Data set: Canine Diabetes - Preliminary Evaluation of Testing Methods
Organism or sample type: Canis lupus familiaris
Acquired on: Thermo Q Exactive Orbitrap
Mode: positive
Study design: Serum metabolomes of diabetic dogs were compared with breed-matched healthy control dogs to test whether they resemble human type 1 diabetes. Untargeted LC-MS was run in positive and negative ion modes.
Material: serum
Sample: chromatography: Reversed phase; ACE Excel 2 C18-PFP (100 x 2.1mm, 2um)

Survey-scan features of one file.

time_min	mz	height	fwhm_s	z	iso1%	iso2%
0.86	171.0509	2.6e6	2	1	6	-
0.86	161.0917	2.4e6	2	1	6	-
0.86	129.0657	3.6e7	2	1	5	1
0.87	249.1550	2.8e6	1	1	10	-
0.87	137.0706	9.2e6	2	1	7	-
0.87	193.1541	2.0e6	1	1	9	-
0.87	148.0964	2.3e7	2	1	6	-
0.88	263.1454	3.0e6	2	1	9	-
0.89	151.1437	3.8e7	2	1	6	1
0.89	76.0757	2.0e7	2	1	4	-
0.89	132.0765	5.1e8	2	1	4	-
0.89	135.0951	8.8e6	2	1	4	-
0.89	133.0736	5.4e6	2	-	-	-
0.89	154.0583	3.4e6	2	1	4	-
0.89	162.0756	2.9e6	2	1	7	-
0.89	119.0160	2.3e6	2	-	-	-
0.90	276.1182	2.1e6	2	1	11	-
0.90	189.1341	6.7e6	2	1	8	-
0.91	179.0043	4.2e6	2	1	6	-
0.91	114.0661	5.1e8	2	1	5	-
0.91	227.1244	3.0e7	2	1	8	1
0.91	115.0631	6.1e6	2	1	5	-
0.91	190.1181	4.1e6	3	1	9	-
0.91	130.0862	2.1e6	3	1	7	-
0.91	136.0478	5.2e6	2	1	4	-
0.91	249.1063	2.1e6	2	1	10	19
0.91	142.0244	1.5e6	2	-	-	-
0.92	138.0547	3.0e7	2	1	7	-
0.92	189.0614	2.7e6	2	1	6	-
0.92	171.0508	1.8e6	2	-	-	-
0.93	162.1121	2.3e8	2	1	8	1
0.95	157.0607	1.5e6	2	1	6	-
0.96	175.1074	2.8e7	2	1	8	1
0.98	148.0964	3.4e6	4	1	6	-
0.99	203.1498	1.9e7	2	1	8	1
1.00	134.0810	1.6e6	3	1	6	5
1.00	120.0654	3.3e6	3	1	4	-
1.01	144.1017	1.8e8	3	1	7	-
1.01	287.1957	1.5e7	2	1	16	2
1.01	309.1775	4.6e6	2	1	14	2
1.01	279.0382	1.5e6	4	-	-	-
1.01	137.5334	3.4e6	3	-	-	-
1.02	295.0103	1.5e6	3	1	12	10
1.02	214.0592	1.1e7	2	2	16	-
1.02	163.0597	4.0e6	2	1	7	-
1.02	319.0846	1.9e6	2	2	26	-
1.02	212.1124	3.0e7	2	1	8	1
1.02	217.0677	3.0e7	3	1	8	1
1.02	166.0835	1.6e7	2	1	7	-
1.02	145.0492	8.5e6	2	1	6	1
1.02	311.0983	6.4e6	2	2	23	-
1.02	180.0862	3.5e6	2	1	6	-
1.02	85.0284	2.9e6	3	1	5	-
1.02	127.0388	2.9e6	3	1	6	-
1.02	195.0859	2.8e6	2	1	7	9
1.02	411.1462	1.7e6	2	-	-	-
1.03	158.0466	1.6e6	3	2	16	-
1.03	222.0453	1.5e6	2	2	16	-
1.03	146.5384	1.3e7	3	1	2	-
1.05	143.0814	4.0e6	2	-	-	-
1.07	141.0657	7.4e6	2	1	7	-
1.07	161.0917	3.0e6	2	1	6	-
1.07	198.0870	1.6e6	3	1	9	-
1.08	181.0524	2.2e6	2	-	-	-
1.09	203.0343	2.0e6	2	1	7	-
1.10	140.0678	6.8e6	3	1	5	-
1.10	119.0832	2.9e6	2	-	-	-
1.10	114.0661	1.8e6	2	-	-	-
1.10	118.0860	8.8e8	2	1	6	-
1.10	72.0808	5.8e7	2	1	5	-
1.11	101.0597	1.6e6	3	-	-	-
1.11	144.1016	1.3e7	2	1	7	-
1.13	132.0653	2.7e6	2	1	5	-
1.14	171.0760	5.7e6	2	1	7	1
1.14	128.0816	1.5e6	2	1	5	-
1.16	173.0417	2.0e6	2	1	5	-
1.17	146.0811	2.2e6	2	1	6	-
1.17	118.0498	1.7e6	2	1	6	-
1.17	148.0965	4.1e7	2	1	7	1
1.17	130.0862	1.4e7	3	1	6	-
1.17	119.0176	4.2e6	4	1	2	2
1.17	174.9911	4.0e6	4	1	5	1
1.17	130.5256	2.9e6	4	-	-	-
1.17	128.0230	1.8e6	3	-	-	-
1.17	193.0016	1.6e6	4	1	5	-
1.20	103.5204	4.0e6	4	-	-	-
1.20	135.0027	1.8e6	4	1	3	-
1.20	205.0283	1.6e6	4	1	12	-
1.20	115.0284	7.9e6	4	1	1	3
1.20	133.0606	5.3e6	2	1	5	1
1.20	155.0424	1.9e6	2	1	3	-
1.20	115.0501	1.8e6	2	-	-	-
1.20	106.0231	2.1e6	4	-	-	-
1.21	146.1173	3.6e7	2	1	8	-
1.22	141.0657	2.0e6	2	1	6	-
1.23	144.1017	3.1e6	3	1	8	-
1.24	180.0685	8.9e6	2	1	6	5
1.24	189.1229	3.6e6	3	1	9	-
1.26	189.0866	2.7e6	3	1	7	-
1.29	102.0549	1.6e6	3	1	5	-
1.30	180.0685	1.1e7	3	1	6	4
1.38	104.0527	3.9e6	3	1	5	6
1.38	150.0581	1.2e8	3	1	5	5
1.38	133.0316	1.1e7	3	1	5	4
1.39	166.0529	2.2e6	7	1	6	-
1.39	148.0426	2.0e6	5	1	6	-
1.39	267.0580	2.3e6	3	1	10	-
1.40	245.0761	3.2e6	3	1	10	1
1.43	134.0810	6.2e6	3	1	6	-
1.51	130.0973	2.9e6	2	1	6	-
1.52	547.1985	2.4e6	3	1	26	6
1.52	274.1025	6.3e7	3	1	11	2
1.52	142.0609	1.6e7	3	1	6	-
1.52	287.2069	1.8e6	2	1	15	-
1.53	83.0603	1.6e6	6	-	-	-
1.55	141.0657	6.0e6	3	1	5	-
1.55	123.0551	5.1e6	3	-	-	-
1.55	244.0921	3.3e6	3	1	10	-
1.55	112.0504	2.0e6	3	1	4	-
1.55	315.2269	1.8e6	3	1	18	2
1.55	158.1173	1.1e8	4	1	9	-
1.56	180.0990	4.3e6	5	1	8	-
1.56	337.2087	2.3e6	3	1	17	2
1.56	303.2018	1.8e6	3	1	13	2
1.56	146.0921	5.7e6	3	1	6	-
1.56	141.9584	5.5e6	293	-	-	-
1.57	143.1176	2.9e6	4	1	7	-
1.62	131.0337	1.5e6	4	1	5	-
1.73	153.5463	3.8e6	3	1	2	2
1.73	144.5411	1.5e6	3	-	-	-
1.74	145.0493	1.5e6	4	1	7	-
1.74	231.0833	6.7e6	3	1	9	1
1.74	226.1279	3.1e6	3	1	8	2
1.75	148.0965	3.4e7	3	1	7	1
1.77	130.0497	2.6e7	3	1	6	1
1.77	169.0352	7.3e6	3	1	5	1
1.77	152.0315	1.6e6	3	1	5	-
1.77	118.0861	3.8e6	28	-	-	-
1.77	134.5337	1.5e6	4	-	-	-
1.79	132.0653	2.9e6	7	1	5	-
1.83	130.0861	3.0e6	3	1	6	-
1.85	114.0549	1.6e6	4	1	7	-
1.92	139.0500	2.4e6	3	1	7	-
1.95	155.0812	7.6e6	3	1	7	-
1.95	182.1033	2.6e6	5	1	7	-
1.96	137.0456	4.5e7	4	1	5	-
1.96	159.0274	4.1e6	5	1	6	-
1.96	295.0655	2.3e6	3	1	11	-
2.08	87.0440	2.4e6	4	1	5	-
2.09	258.1077	2.2e7	3	1	11	1
2.09	515.2087	4.9e6	3	1	25	5
2.09	142.0608	2.4e7	3	1	5	-
2.14	112.0504	4.4e6	2	1	4	-
2.14	228.0971	1.6e6	2	1	8	-
2.15	116.0705	3.2e6	4	-	-	-
2.15	160.0964	3.8e6	3	1	8	-
2.17	190.1180	4.5e6	3	1	8	-
2.17	132.1016	5.2e8	4	1	7	-
2.17	86.0963	3.5e7	4	1	6	-
2.17	154.0834	4.3e6	3	1	7	-
2.18	133.0990	1.8e6	4	-	-	-
2.19	134.1052	1.9e6	4	-	-	-
2.21	220.0995	2.8e7	5	1	10	4
2.21	130.0499	1.6e7	6	1	5	-
2.25	101.0232	2.8e6	3	1	5	-
2.26	128.0453	4.7e6	3	1	4	-
2.26	244.0920	2.1e6	3	1	10	2
2.29	122.0361	2.9e6	4	-	-	-
2.29	110.5282	2.1e6	4	1	1	3
2.29	133.0331	1.9e6	3	1	3	3
2.29	189.0065	1.7e6	4	1	5	-
2.41	153.0404	1.1e7	4	1	6	-
2.42	203.1385	1.6e6	2	1	9	-
2.44	142.1643	1.9e7	2	1	7	-
2.44	141.1580	2.3e6	2	-	-	-
2.45	140.0677	1.5e6	7	-	-	-
2.46	86.0963	4.8e7	5	-	-	-
2.47	132.1016	8.0e8	5	1	7	-
2.47	133.0990	2.8e6	5	-	-	-
2.47	138.1216	2.1e7	5	-	-	-
2.47	154.0834	1.1e7	4	1	6	-
2.47	87.0997	2.6e6	5	-	-	-
2.48	134.1051	2.9e6	5	-	-	-
2.51	166.0719	2.5e6	5	1	7	-
2.59	130.0862	1.6e6	4	1	6	-
2.59	157.0969	2.1e6	4	1	7	-
2.79	160.1328	2.9e6	5	1	9	-
2.82	258.1076	5.6e6	4	1	10	1
2.82	126.0660	2.2e6	4	1	5	-
2.85	162.0579	5.6e6	4	1	7	5
3.34	182.0808	1.2e8	4	1	10	1
3.34	165.0543	1.0e7	4	1	10	-
3.34	188.1006	7.6e6	4	1	4	1
3.34	136.0755	6.6e6	4	1	8	-
3.34	204.0626	5.6e6	3	1	9	1
3.39	160.1077	2.3e6	5	1	7	-
3.69	159.9688	3.3e6	286	-	-	-
3.69	147.0471	8.5e6	5	1	6	5
3.69	164.0736	6.1e6	5	1	6	5
3.69	214.1068	1.7e6	5	1	11	-
